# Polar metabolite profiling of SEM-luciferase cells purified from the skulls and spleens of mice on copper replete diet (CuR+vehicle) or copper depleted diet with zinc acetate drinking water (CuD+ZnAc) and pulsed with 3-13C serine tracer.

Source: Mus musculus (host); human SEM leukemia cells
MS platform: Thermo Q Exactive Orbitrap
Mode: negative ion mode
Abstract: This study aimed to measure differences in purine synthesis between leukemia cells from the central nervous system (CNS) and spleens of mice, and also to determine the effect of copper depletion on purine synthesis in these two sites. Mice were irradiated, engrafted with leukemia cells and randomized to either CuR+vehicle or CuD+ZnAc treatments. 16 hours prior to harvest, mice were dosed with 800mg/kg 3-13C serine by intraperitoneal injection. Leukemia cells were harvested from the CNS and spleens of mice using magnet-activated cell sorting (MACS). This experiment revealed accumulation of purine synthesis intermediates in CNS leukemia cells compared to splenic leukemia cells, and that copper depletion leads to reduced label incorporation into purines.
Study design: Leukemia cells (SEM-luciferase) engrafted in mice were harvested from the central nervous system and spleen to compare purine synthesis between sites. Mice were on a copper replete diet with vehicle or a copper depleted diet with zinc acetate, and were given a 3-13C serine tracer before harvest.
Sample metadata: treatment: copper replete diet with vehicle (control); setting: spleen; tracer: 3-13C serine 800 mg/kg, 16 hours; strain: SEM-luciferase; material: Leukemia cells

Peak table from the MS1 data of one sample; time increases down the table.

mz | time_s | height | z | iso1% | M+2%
351.039 | 443 | 6.3e5 | - | - | -
385.064 | 443 | 6.1e5 | - | - | -
394.952 | 443 | 5.7e5 | - | - | -
392.037 | 443 | 4.7e5 | - | - | -
94.925 | 444 | 2.7e6 | - | - | -
382.966 | 444 | 7.0e5 | - | - | -
96.922 | 444 | 4.5e5 | - | - | -
187.025 | 444 | 4.0e5 | - | - | -
175.031 | 446 | 2.5e6 | - | - | -
179.057 | 446 | 1.1e6 | - | - | -
275.054 | 446 | 5.6e5 | - | - | -
172.831 | 446 | 5.0e5 | - | - | -
278.999 | 447 | 2.5e6 | - | - | -
226.018 | 447 | 5.1e5 | - | - | -
92.928 | 448 | 3.6e6 | - | - | -
170.834 | 448 | 1.0e6 | - | - | -
313.007 | 448 | 6.7e5 | - | - | -
278.003 | 448 | 6.1e5 | - | - | -
286.001 | 449 | 2.2e6 | - | - | -
285.990 | 449 | 1.0e6 | - | - | -
168.837 | 449 | 6.3e5 | - | - | -
290.089 | 449 | 6.0e5 | - | - | -
214.013 | 449 | 4.4e5 | - | - | -
144.966 | 450 | 2.9e6 | - | - | -
321.967 | 450 | 1.5e6 | - | - | -
161.843 | 450 | 1.2e6 | - | - | -
323.964 | 450 | 5.8e5 | - | - | -
110.899 | 450 | 5.5e5 | - | - | -
345.028 | 451 | 1.8e6 | - | - | -
145.027 | 451 | 1.3e6 | - | - | -
159.845 | 451 | 1.1e6 | - | - | -
253.057 | 451 | 4.5e5 | - | - | -
267.073 | 451 | 3.5e5 | - | - | -
374.042 | 451 | 3.5e5 | - | - | -
144.007 | 455 | 3.7e6 | - | - | -
197.808 | 455 | 2.6e6 | - | - | -
196.986 | 455 | 2.3e6 | - | - | -
160.842 | 455 | 2.2e6 | - | - | -
162.839 | 455 | 1.7e6 | - | - | -
199.805 | 455 | 1.6e6 | - | - | -
329.033 | 455 | 1.4e6 | - | - | -
222.992 | 455 | 9.5e5 | - | - | -
140.983 | 455 | 7.7e5 | - | - | -
128.892 | 455 | 5.1e5 | - | - | -
308.099 | 456 | 2.6e6 | 1 | 19 | -
195.811 | 456 | 1.9e6 | - | - | -
245.039 | 456 | 1.9e6 | - | - | -
198.983 | 456 | 7.1e5 | - | - | -
247.047 | 457 | 2.1e6 | - | - | -
512.151 | 457 | 1.3e6 | - | - | -
130.051 | 457 | 9.8e5 | - | - | -
344.032 | 457 | 7.3e5 | - | - | -
140.976 | 457 | 5.7e5 | - | - | -
145.024 | 458 | 3.5e6 | - | - | -
175.014 | 458 | 2.0e6 | - | - | -
145.028 | 458 | 1.8e6 | - | - | -
72.943 | 458 | 1.5e6 | - | - | -
142.973 | 458 | 9.9e5 | - | - | -
178.976 | 458 | 8.5e5 | - | - | -
324.066 | 458 | 7.4e5 | - | - | -
159.030 | 458 | 6.6e5 | - | - | -
291.073 | 458 | 5.3e5 | - | - | -
85.004 | 458 | 4.5e5 | - | - | -
100.012 | 458 | 4.4e5 | - | - | -
295.074 | 459 | 2.8e6 | - | - | -
130.062 | 459 | 2.1e6 | - | - | -
145.000 | 459 | 1.2e6 | - | - | -
144.995 | 459 | 1.1e6 | - | - | -
166.039 | 459 | 1.1e6 | - | - | -
145.033 | 459 | 1.0e6 | - | - | -
237.062 | 459 | 8.8e5 | - | - | -
232.055 | 459 | 7.2e5 | - | - | -
195.977 | 459 | 4.3e5 | - | - | -
275.041 | 461 | 1.7e6 | - | - | -
288.121 | 461 | 1.3e6 | - | - | -
439.149 | 461 | 1.1e6 | - | - | -
70.946 | 461 | 1.1e6 | - | - | -
143.002 | 461 | 6.3e5 | - | - | -
331.046 | 461 | 5.2e5 | - | - | -
163.074 | 462 | 3.7e6 | - | - | -
174.962 | 462 | 1.9e6 | - | - | -
562.955 | 462 | 9.0e5 | - | - | -
117.008 | 462 | 5.7e5 | - | - | -
395.065 | 462 | 4.7e5 | - | - | -
175.036 | 463 | 2.1e6 | - | - | -
123.062 | 463 | 1.9e6 | - | - | -
201.022 | 463 | 1.7e6 | - | - | -
212.999 | 463 | 1.4e6 | - | - | -
144.969 | 463 | 1.2e6 | - | - | -
305.052 | 463 | 1.2e6 | - | - | -
201.018 | 463 | 9.5e5 | - | - | -
217.030 | 463 | 8.5e5 | - | - | -
74.025 | 463 | 7.7e5 | - | - | -
382.966 | 463 | 7.6e5 | - | - | -
177.041 | 463 | 6.7e5 | - | - | -
154.994 | 463 | 5.7e5 | - | - | -
183.013 | 463 | 5.0e5 | - | - | -
219.051 | 464 | 2.9e6 | - | - | -
175.086 | 464 | 2.2e6 | - | - | -
228.010 | 464 | 1.9e6 | - | - | -
215.033 | 464 | 1.9e6 | - | - | -
244.023 | 464 | 1.6e6 | - | - | -
175.037 | 464 | 1.5e6 | - | - | -
124.988 | 464 | 1.5e6 | - | - | -
152.996 | 464 | 1.3e6 | - | - | -
175.040 | 464 | 1.1e6 | - | - | -
201.041 | 464 | 1.0e6 | - | - | -
217.036 | 464 | 9.5e5 | - | - | -
349.998 | 464 | 7.1e5 | - | - | -
249.062 | 464 | 6.9e5 | - | - | -
199.025 | 464 | 6.5e5 | - | - | -
578.949 | 464 | 6.4e5 | - | - | -
130.889 | 464 | 5.9e5 | - | - | -
806.282 | 464 | 5.5e5 | - | - | -
168.043 | 464 | 5.5e5 | - | - | -
137.035 | 464 | 4.8e5 | - | - | -
362.994 | 464 | 4.4e5 | - | - | -
280.973 | 464 | 3.8e5 | - | - | -
183.007 | 465 | 3.6e6 | - | - | -
364.058 | 465 | 1.5e6 | - | - | -
233.067 | 465 | 1.3e6 | - | - | -
391.089 | 465 | 1.3e6 | - | - | -
235.046 | 465 | 1.2e6 | - | - | -
174.041 | 465 | 1.0e6 | - | - | -
127.999 | 465 | 9.4e5 | - | - | -
370.089 | 465 | 8.7e5 | - | - | -
187.025 | 465 | 8.2e5 | - | - | -
206.031 | 465 | 7.8e5 | - | - | -
355.052 | 465 | 7.2e5 | - | - | -
175.052 | 465 | 6.4e5 | - | - | -
118.999 | 465 | 5.2e5 | - | - | -
72.009 | 465 | 4.0e5 | - | - | -
357.069 | 466 | 2.7e6 | - | - | -
383.048 | 466 | 1.4e6 | - | - | -
185.004 | 466 | 1.3e6 | - | - | -
409.100 | 466 | 1.2e6 | - | - | -
175.010 | 466 | 8.8e5 | - | - | -
352.029 | 466 | 8.7e5 | - | - | -
296.075 | 466 | 6.3e5 | - | - | -
131.024 | 466 | 3.9e5 | - | - | -
371.084 | 467 | 2.3e6 | - | - | -
368.089 | 467 | 1.9e6 | - | - | -
125.025 | 467 | 1.3e6 | - | - | -
215.057 | 467 | 1.3e6 | - | - | -
308.068 | 467 | 1.2e6 | - | - | -
350.063 | 467 | 1.2e6 | - | - | -
350.032 | 467 | 1.0e6 | - | - | -
200.020 | 467 | 9.7e5 | - | - | -
288.971 | 467 | 5.7e5 | - | - | -
275.014 | 467 | 5.2e5 | - | - | -
78.959 | 467 | 4.9e5 | - | - | -
222.999 | 469 | 1.6e6 | - | - | -
155.035 | 469 | 9.0e5 | - | - | -
143.035 | 469 | 7.7e5 | - | - | -
336.063 | 469 | 6.4e5 | - | - | -
466.134 | 469 | 6.0e5 | - | - | -
172.025 | 469 | 5.2e5 | - | - | -
224.997 | 469 | 4.9e5 | - | - | -
213.017 | 469 | 4.7e5 | - | - | -
664.121 | 470 | 3.6e6 | 1 | 38 | 15
588.177 | 470 | 3.5e6 | 1 | 29 | -
337.059 | 470 | 2.0e6 | - | - | -
448.124 | 470 | 1.9e6 | 1 | 24 | -
402.118 | 470 | 1.0e6 | - | - | -
468.105 | 470 | 5.6e5 | - | - | -
257.099 | 470 | 5.5e5 | - | - | -
254.079 | 470 | 5.0e5 | - | - | -
281.052 | 470 | 4.5e5 | - | - | -
229.036 | 470 | 4.4e5 | - | - | -
305.065 | 470 | 3.5e5 | - | - | -
265.148 | 470 | 2.9e5 | - | - | -
156.002 | 470 | 2.8e5 | - | - | -
100.004 | 471 | 1.2e6 | - | - | -
331.556 | 471 | 8.3e5 | - | - | -
363.056 | 471 | 7.8e5 | - | - | -
422.041 | 471 | 7.7e5 | - | - | -
302.102 | 471 | 7.1e5 | - | - | -
233.031 | 471 | 5.3e5 | - | - | -
345.144 | 471 | 5.3e5 | - | - | -
198.005 | 471 | 4.4e5 | - | - | -
369.029 | 471 | 4.0e5 | - | - | -
401.058 | 471 | 3.1e5 | - | - | -
402.015 | 472 | 3.3e6 | 1 | 19 | -
72.993 | 472 | 2.1e6 | - | - | -
513.096 | 472 | 1.5e6 | - | - | -
297.154 | 472 | 1.4e6 | - | - | -
139.985 | 472 | 1.4e6 | - | - | -
293.176 | 472 | 1.2e6 | - | - | -
383.064 | 472 | 9.9e5 | - | - | -
167.005 | 472 | 9.6e5 | - | - | -
297.883 | 472 | 5.7e5 | - | - | -
166.999 | 472 | 5.1e5 | - | - | -
386.123 | 472 | 5.1e5 | - | - | -
313.062 | 472 | 4.9e5 | - | - | -
228.965 | 472 | 4.7e5 | - | - | -
275.093 | 472 | 4.6e5 | - | - | -
598.177 | 472 | 4.6e5 | - | - | -
316.992 | 472 | 4.4e5 | - | - | -
394.993 | 472 | 4.2e5 | - | - | -
150.002 | 472 | 3.3e5 | - | - | -
197.022 | 473 | 3.6e6 | - | - | -
304.062 | 473 | 2.1e6 | - | - | -
281.471 | 473 | 1.9e6 | 2 | 33 | -
430.010 | 473 | 1.3e6 | 1 | 20 | -
151.004 | 473 | 1.3e6 | - | - | -
299.102 | 473 | 1.1e6 | - | - | -
226.049 | 473 | 9.7e5 | - | - | -
764.212 | 473 | 7.9e5 | - | - | -
116.035 | 473 | 6.9e5 | - | - | -
379.070 | 473 | 6.8e5 | - | - | -
139.023 | 473 | 6.4e5 | - | - | -
340.204 | 473 | 6.3e5 | - | - | -
316.118 | 473 | 6.3e5 | - | - | -
428.110 | 473 | 6.1e5 | - | - | -
439.091 | 473 | 5.9e5 | - | - | -
237.481 | 473 | 5.1e5 | - | - | -
123.009 | 473 | 4.7e5 | - | - | -
431.121 | 473 | 4.4e5 | - | - | -
85.004 | 473 | 4.3e5 | - | - | -
78.959 | 473 | 4.3e5 | - | - | -
161.036 | 473 | 3.5e5 | - | - | -
409.044 | 473 | 3.4e5 | - | - | -
128.010 | 473 | 3.0e5 | - | - | -
685.137 | 473 | 2.4e5 | - | - | -
138.015 | 474 | 2.9e6 | - | - | -
137.007 | 474 | 2.5e6 | - | - | -
663.154 | 474 | 1.2e6 | 1 | 28 | -
350.976 | 474 | 1.0e6 | - | - | -
193.008 | 474 | 6.6e5 | - | - | -
122.025 | 474 | 5.5e5 | - | - | -
192.989 | 474 | 5.0e5 | - | - | -
96.977 | 474 | 4.1e5 | - | - | -
108.000 | 474 | 3.6e5 | - | - | -
185.969 | 474 | 3.3e5 | - | - | -
454.007 | 474 | 2.8e5 | - | - | -
121.012 | 475 | 3.4e6 | - | - | -
165.002 | 475 | 3.2e6 | 1 | 10 | -
448.020 | 475 | 1.8e6 | 1 | 20 | -
512.993 | 475 | 1.8e6 | - | - | -
273.093 | 475 | 1.7e6 | - | - | -
320.965 | 475 | 1.2e6 | - | - | -
135.033 | 475 | 1.1e6 | - | - | -
122.991 | 475 | 8.4e5 | - | - | -
277.975 | 475 | 8.0e5 | - | - | -
295.886 | 475 | 6.7e5 | - | - | -
274.972 | 475 | 5.6e5 | - | - | -
125.018 | 475 | 5.1e5 | - | - | -
352.955 | 475 | 4.7e5 | - | - | -
276.988 | 475 | 4.6e5 | - | - | -
141.020 | 475 | 4.2e5 | - | - | -
143.046 | 475 | 3.6e5 | - | - | -
379.090 | 475 | 2.6e5 | - | - | -
383.987 | 477 | 1.9e6 | - | - | -
335.063 | 477 | 1.3e6 | - | - | -
419.065 | 477 | 6.1e5 | - | - | -
276.037 | 477 | 5.4e5 | - | - | -
92.048 | 477 | 5.2e5 | - | - | -
335.952 | 477 | 4.8e5 | - | - | -
221.082 | 477 | 4.7e5 | - | - | -
250.029 | 477 | 4.6e5 | - | - | -
407.085 | 477 | 3.7e5 | - | - | -
223.046 | 477 | 3.4e5 | - | - | -
139.994 | 477 | 3.2e5 | - | - | -
202.030 | 477 | 2.9e5 | - | - | -
166.055 | 478 | 1.1e6 | - | - | -
603.160 | 478 | 6.6e5 | - | - | -
435.079 | 479 | 3.2e6 | 1 | 20 | -
255.233 | 479 | 2.6e6 | 1 | 22 | -
232.984 | 479 | 2.0e6 | - | - | -
331.051 | 479 | 1.2e6 | - | - | -
136.041 | 479 | 8.2e5 | - | - | -
404.015 | 479 | 8.1e5 | - | - | -
234.981 | 479 | 7.4e5 | - | - | -
407.064 | 479 | 6.2e5 | - | - | -
266.060 | 479 | 5.9e5 | - | - | -
107.991 | 479 | 4.1e5 | - | - | -
381.049 | 479 | 4.0e5 | - | - | -
304.463 | 479 | 3.4e5 | - | - | -
303.466 | 480 | 2.3e6 | - | - | -
283.265 | 480 | 1.5e6 | - | - | -
538.083 | 480 | 1.1e6 | - | - | -
102.020 | 480 | 7.9e5 | - | - | -
242.177 | 480 | 7.1e5 | - | - | -
368.039 | 480 | 5.7e5 | - | - | -
205.036 | 480 | 4.6e5 | - | - | -
179.057 | 480 | 4.2e5 | - | - | -
130.087 | 480 | 3.8e5 | - | - | -
112.052 | 480 | 3.6e5 | - | - | -
269.213 | 480 | 2.7e5 | - | - | -
86.025 | 480 | 2.5e5 | - | - | -
203.020 | 481 | 2.1e6 | - | - | -
678.140 | 481 | 2.0e6 | 1 | 35 | -
134.047 | 481 | 1.2e6 | - | - | -
693.123 | 481 | 7.9e5 | - | - | -
145.051 | 481 | 5.2e5 | - | - | -
100.986 | 481 | 4.4e5 | - | - | -
116.072 | 481 | 3.9e5 | - | - | -
698.083 | 482 | 9.0e5 | - | - | -
449.076 | 482 | 8.0e5 | - | - | -
529.087 | 482 | 7.9e5 | - | - | -
506.097 | 482 | 6.3e5 | - | - | -
285.990 | 482 | 5.3e5 | - | - | -
347.027 | 482 | 4.6e5 | - | - | -
284.022 | 482 | 3.4e5 | - | - | -
130.999 | 482 | 3.0e5 | - | - | -
540.055 | 483 | 2.9e6 | - | - | -
192.023 | 483 | 2.7e6 | - | - | -
152.989 | 483 | 1.6e6 | - | - | -
110.991 | 483 | 1.3e6 | - | - | -
80.965 | 483 | 1.3e6 | - | - | -
316.035 | 483 | 1.1e6 | - | - | -
544.071 | 483 | 9.8e5 | - | - | -
389.035 | 483 | 8.9e5 | - | - | -
343.077 | 483 | 7.4e5 | - | - | -
157.124 | 483 | 6.6e5 | - | - | -
119.035 | 485 | 3.3e6 | - | - | -
127.052 | 485 | 2.8e6 | - | - | -
71.014 | 485 | 2.2e6 | - | - | -
408.060 | 485 | 1.7e6 | - | - | -
116.983 | 485 | 1.1e6 | - | - | -
381.111 | 486 | 2.4e6 | - | - | -
138.986 | 486 | 2.0e6 | - | - | -
259.985 | 486 | 1.5e6 | - | - | -
349.043 | 486 | 9.5e5 | - | - | -
393.049 | 487 | 2.3e6 | - | - | -
557.144 | 487 | 2.1e6 | - | - | -
608.161 | 487 | 2.0e6 | - | - | -
570.998 | 487 | 1.8e6 | - | - | -
125.007 | 488 | 2.8e6 | - | - | -
550.069 | 488 | 1.3e6 | - | - | -
787.121 | 489 | 2.8e6 | - | - | -
425.056 | 490 | 1.9e6 | - | - | -
624.068 | 490 | 1.8e6 | - | - | -
79.957 | 490 | 1.6e6 | - | - | -
175.074 | 490 | 1.5e6 | - | - | -
406.009 | 493 | 1.5e6 | - | - | -
125.005 | 493 | 1.5e6 | - | - | -
393.014 | 495 | 2.1e6 | - | - | -
91.717 | 498 | 1.5e6 | - | - | -
91.717 | 501 | 2.2e6 | - | - | -
73.030 | 502 | 2.0e6 | - | - | -
549.059 | 509 | 1.4e6 | - | - | -
174.994 | 510 | 3.0e6 | - | - | -
131.035 | 510 | 2.7e6 | - | - | -
253.002 | 510 | 2.6e6 | - | - | -
375.004 | 510 | 2.5e6 | - | - | -
501.217 | 510 | 2.5e6 | - | - | -
161.046 | 510 | 2.4e6 | - | - | -
344.007 | 510 | 1.6e6 | - | - | -
393.014 | 510 | 1.2e6 | - | - | -
131.046 | 511 | 2.7e6 | - | - | -
139.004 | 517 | 1.4e6 | - | - | -
323.063 | 518 | 2.8e6 | - | - | -
247.047 | 518 | 1.9e6 | - | - | -
353.010 | 518 | 1.5e6 | - | - | -
253.003 | 518 | 9.7e5 | - | - | -
665.120 | 519 | 3.2e6 | - | - | -
505.064 | 519 | 1.7e6 | - | - | -
185.987 | 520 | 1.8e6 | - | - | -
476.085 | 520 | 1.6e6 | - | - | -
409.100 | 520 | 1.6e6 | - | - | -
369.058 | 520 | 1.4e6 | - | - | -
732.141 | 520 | 1.3e6 | - | - | -
349.043 | 520 | 1.2e6 | - | - | -
305.052 | 521 | 3.5e6 | - | - | -
460.107 | 521 | 3.2e6 | - | - | -
672.153 | 521 | 2.5e6 | - | - | -
848.189 | 521 | 1.7e6 | - | - | -
259.978 | 521 | 1.1e6 | - | - | -
627.117 | 521 | 1.1e6 | - | - | -
365.037 | 521 | 9.5e5 | - | - | -
350.976 | 521 | 9.3e5 | - | - | -
306.008 | 521 | 8.2e5 | - | - | -
529.086 | 521 | 8.1e5 | - | - | -
360.037 | 521 | 7.1e5 | - | - | -
291.084 | 522 | 3.7e6 | - | - | -
505.145 | 522 | 3.4e6 | - | - | -
147.043 | 522 | 3.4e6 | - | - | -
315.082 | 522 | 3.4e6 | - | - | -
321.047 | 522 | 2.4e6 | - | - | -
329.031 | 522 | 2.4e6 | - | - | -
152.989 | 522 | 2.3e6 | - | - | -
152.060 | 522 | 2.2e6 | - | - | -
690.174 | 522 | 1.6e6 | - | - | -
717.193 | 522 | 1.3e6 | - | - | -
645.135 | 522 | 1.1e6 | - | - | -
322.079 | 523 | 1.8e6 | - | - | -
893.225 | 523 | 1.5e6 | - | - | -
511.067 | 523 | 1.1e6 | - | - | -
704.144 | 523 | 8.8e5 | - | - | -
229.987 | 523 | 7.5e5 | - | - | -
168.043 | 525 | 3.6e6 | - | - | -
168.028 | 525 | 3.4e6 | - | - | -
262.019 | 525 | 1.6e6 | - | - | -
528.110 | 525 | 1.5e6 | - | - | -
145.998 | 525 | 1.4e6 | - | - | -
245.031 | 525 | 1.1e6 | - | - | -
392.087 | 525 | 8.9e5 | - | - | -
385.127 | 526 | 1.1e6 | - | - | -
123.902 | 526 | 7.5e5 | - | - | -
